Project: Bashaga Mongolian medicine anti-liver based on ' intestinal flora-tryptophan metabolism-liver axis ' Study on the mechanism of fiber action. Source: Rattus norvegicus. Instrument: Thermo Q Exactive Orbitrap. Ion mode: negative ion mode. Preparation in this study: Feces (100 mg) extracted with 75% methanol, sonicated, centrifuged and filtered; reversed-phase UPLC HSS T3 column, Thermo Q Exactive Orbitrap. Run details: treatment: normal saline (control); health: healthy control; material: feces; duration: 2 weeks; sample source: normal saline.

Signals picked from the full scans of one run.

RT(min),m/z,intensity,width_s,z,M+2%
8.98,365.1403,4.0e4,13,-,-
8.98,326.8300,3.8e4,39,-,-
8.98,191.9277,3.6e4,11,-,-
8.98,508.3726,3.4e4,39,-,-
8.98,237.8169,3.3e4,15,-,-
9.02,591.3188,2.4e5,9,-,-
9.02,585.4159,1.6e5,11,-,-
9.02,568.3348,5.3e4,9,-,-
9.02,115.9236,4.1e4,24,-,-
9.02,178.8392,3.4e4,26,-,-
9.02,297.8270,3.2e4,15,-,-
9.05,389.2698,2.3e5,9,1,-
9.05,583.4578,1.8e5,9,-,-
9.05,409.2958,9.5e4,9,-,-
9.05,506.3249,7.6e4,9,-,-
9.05,480.2872,3.8e4,20,-,-
9.05,432.3198,3.8e4,11,-,-
9.05,439.2857,2.4e4,11,-,-
9.05,493.3535,2.2e4,15,-,-
9.09,538.3233,1.8e5,13,-,-
9.09,585.3520,9.9e4,9,-,-
9.09,225.8968,9.0e4,32,-,-
9.09,257.2121,8.4e4,9,-,-
9.09,413.2685,8.4e4,9,-,-
9.09,217.8650,8.3e4,22,-,-
9.09,612.3151,6.0e4,15,-,-
9.09,640.2920,5.9e4,9,-,-
9.09,541.3155,5.3e4,11,-,-
9.09,636.3491,5.1e4,9,-,-
9.09,390.8701,2.0e4,28,-,-
9.13,473.3272,2.2e5,9,-,-
9.13,401.2697,1.7e5,9,-,-
9.13,457.3326,8.7e4,15,-,-
9.13,252.9162,6.1e4,17,-,-
9.13,259.8775,4.2e4,15,-,-
9.13,269.9065,4.0e4,11,-,-
9.13,249.8486,3.9e4,13,-,-
9.13,227.8941,3.8e4,17,-,-
9.13,335.8621,3.3e4,33,-,-
9.13,441.2634,2.7e4,20,-,-
9.13,178.9151,2.6e4,20,-,-
9.13,309.8565,2.5e4,30,-,-
9.13,355.8492,2.3e4,32,-,-
9.13,292.8689,2.0e4,13,-,-
9.13,482.3022,1.2e4,13,-,-
9.16,325.2748,2.4e5,9,1,-
9.16,215.8680,1.7e5,20,-,-
9.16,507.3690,1.0e5,37,-,-
9.16,535.4002,7.4e4,24,-,-
9.16,481.2577,6.7e4,15,-,-
9.16,209.8333,5.6e4,15,-,-
9.16,290.8536,5.6e4,28,-,-
9.16,362.7836,3.6e4,15,-,-
9.16,142.8748,2.4e4,22,-,-
9.16,656.7144,2.2e4,13,-,-
9.16,375.8312,1.3e4,13,-,-
9.20,445.3323,4.1e5,11,1,-
9.20,469.3322,2.8e5,9,-,-
9.20,397.1687,2.4e5,13,-,-
9.20,375.2905,2.3e5,13,-,-
9.20,297.2434,2.0e5,9,-,-
9.20,426.1718,1.1e5,6,-,-
9.20,443.1736,9.8e4,6,-,-
9.20,473.3636,9.7e4,45,-,-
9.20,279.1965,4.0e4,17,-,-
9.20,511.2736,3.6e4,13,-,-
9.20,627.4835,3.3e4,17,-,-
9.20,492.7714,2.1e4,46,-,-
9.20,157.9697,1.9e4,22,-,-
9.24,106.0398,1.2e5,9,-,-
9.24,467.3156,8.0e4,11,-,-
9.24,437.3270,7.6e4,15,-,-
9.24,539.1718,4.4e4,11,-,-
9.24,408.7889,3.3e4,13,-,-
9.24,342.8547,2.0e4,24,-,-
9.24,129.0181,1.2e4,15,-,-
9.27,602.2906,7.2e4,9,-,-
9.27,573.4156,5.5e4,9,-,-
9.27,507.2338,5.4e4,15,-,-
9.27,484.7898,3.2e4,22,-,-
9.27,476.7760,2.5e4,24,-,-
9.27,189.8609,2.1e4,20,-,-
9.27,398.8866,1.4e4,17,-,-
9.27,145.9178,1.0e4,17,-,-
9.31,582.2333,3.8e5,9,1,51
9.31,618.2099,3.6e5,9,1,95
9.31,589.3026,2.7e5,6,-,-
9.31,118.8985,2.1e5,9,-,-
9.31,466.3312,1.4e5,9,1,-
9.31,557.2940,1.4e5,6,-,-
9.31,339.2152,1.1e5,13,-,-
9.31,609.2525,8.7e4,9,-,-
9.31,605.4424,8.1e4,63,-,-
9.31,120.8955,7.6e4,9,-,-
9.31,383.3166,6.3e4,22,-,-
9.31,152.8856,6.2e4,13,-,-
9.31,134.8988,5.1e4,26,-,-
9.31,321.2434,4.4e4,11,-,-
9.31,636.2714,4.1e4,9,-,-
9.31,513.3204,3.8e4,11,-,-
9.31,167.8358,3.6e4,9,-,-
9.31,233.8557,2.3e4,19,-,-
9.31,527.3040,1.5e4,11,-,-
9.34,475.3431,4.3e5,11,1,-
9.34,567.3323,2.3e5,9,1,-
9.34,571.4005,8.5e4,15,-,-
9.34,463.3433,5.6e4,7,-,-
9.34,719.5100,5.1e4,13,-,-
9.34,275.9059,5.0e4,65,-,-
9.34,185.9680,2.2e4,17,-,-
9.34,154.0361,2.2e4,22,-,-
9.34,190.8583,2.1e4,13,-,-
9.34,348.8127,2.1e4,17,-,-
9.34,376.8526,1.2e4,22,-,-
9.38,538.3234,1.8e5,9,-,-
9.38,440.1190,1.7e5,9,-,-
9.38,511.3056,1.2e5,9,-,-
9.38,442.1158,1.2e5,9,-,-
9.38,476.0959,9.1e4,7,-,-
9.38,429.3013,6.2e4,9,-,-
9.38,637.4680,4.6e4,30,-,-
9.38,475.3278,3.8e4,9,-,-
9.38,404.8463,3.2e4,54,-,-
9.38,170.8700,2.2e4,20,-,-
9.38,662.4770,2.1e4,17,-,-
9.42,595.3849,4.2e5,9,1,-
9.42,781.5619,3.6e5,15,1,-
9.42,459.3120,1.6e5,11,1,-
9.42,594.3778,1.2e5,11,-,-
9.42,148.9178,8.4e4,132,-,-
9.42,564.3388,8.0e4,9,-,-
9.42,283.2280,7.5e4,11,-,-
9.42,474.3667,3.7e4,22,-,-
9.42,343.8935,3.4e4,39,-,-
9.42,606.4454,3.4e4,30,-,-
9.42,389.9215,3.3e4,43,-,-
9.42,294.8307,2.8e4,37,-,-
9.42,177.0913,2.7e4,17,-,-
9.42,138.0186,2.7e4,35,-,-
9.42,428.8710,2.6e4,11,-,-
9.42,715.4732,2.4e4,41,-,-
9.42,277.9064,2.1e4,26,-,-
9.45,427.2853,1.8e5,9,-,-
9.45,129.9352,1.4e5,48,-,-
9.45,316.7785,5.7e4,20,-,-
9.45,459.3483,4.8e4,15,-,-
9.45,115.9153,3.9e4,22,-,-
9.45,426.8286,3.4e4,13,-,-
9.45,393.2415,2.9e4,82,-,-
9.45,261.8511,2.5e4,15,-,-
9.45,146.9266,2.5e4,20,-,-
9.45,174.9254,2.4e4,20,-,-
9.45,174.9552,2.3e4,15,-,-
9.45,255.7909,2.3e4,11,-,-
9.45,489.2628,2.1e4,11,-,-
9.49,413.3062,2.8e5,9,-,-
9.49,173.9253,2.2e5,45,-,-
9.49,205.8391,1.8e5,17,-,-
9.49,207.8361,1.6e5,17,-,-
9.49,163.8964,1.4e5,15,-,-
9.49,127.8691,8.9e4,17,-,-
9.49,119.9064,7.1e4,33,-,-
9.49,499.3098,5.5e4,17,-,-
9.49,165.8935,4.6e4,26,-,-
9.49,163.8460,4.3e4,17,-,-
9.49,206.8241,3.7e4,17,-,-
9.49,154.8677,3.1e4,9,-,-
9.49,537.2448,3.1e4,17,-,-
9.49,481.3536,3.0e4,17,-,-
9.49,497.3147,3.0e4,13,-,-
9.49,159.8591,2.8e4,11,-,-
9.49,244.0042,2.7e4,41,-,-
9.49,249.8489,2.3e4,15,-,-
9.49,760.5175,2.3e4,59,-,-
9.49,163.0027,2.1e4,48,-,-
9.49,237.8391,1.9e4,28,-,-
9.49,191.8457,1.4e4,37,-,-
9.53,356.2808,3.3e5,9,1,-
9.53,447.3479,6.3e4,9,-,-
9.53,236.8168,6.3e4,20,-,-
9.53,161.8489,5.9e4,17,-,-
9.53,435.3119,4.5e4,11,-,-
9.53,253.7940,3.4e4,11,-,-
9.53,533.3847,3.4e4,41,-,-
9.53,227.8942,2.2e4,9,-,-
9.53,223.8398,1.3e4,9,-,-
9.53,238.8354,1.2e4,15,-,-
9.53,371.8192,1.0e4,22,-,-
9.56,117.9310,2.4e4,19,-,-
9.56,451.2469,2.2e4,13,-,-
9.56,187.8498,1.9e4,43,-,-
9.60,455.3169,2.1e5,6,-,-
9.60,452.2783,1.3e5,24,1,-
9.60,189.8503,5.3e4,69,-,-
9.60,474.8343,3.2e4,15,-,-
9.60,227.9347,2.6e4,26,-,-
9.60,437.3556,2.4e4,13,-,-
9.60,123.0075,2.4e4,67,-,-
9.63,514.1113,3.6e5,11,1,100
9.63,505.2264,3.1e5,9,-,-
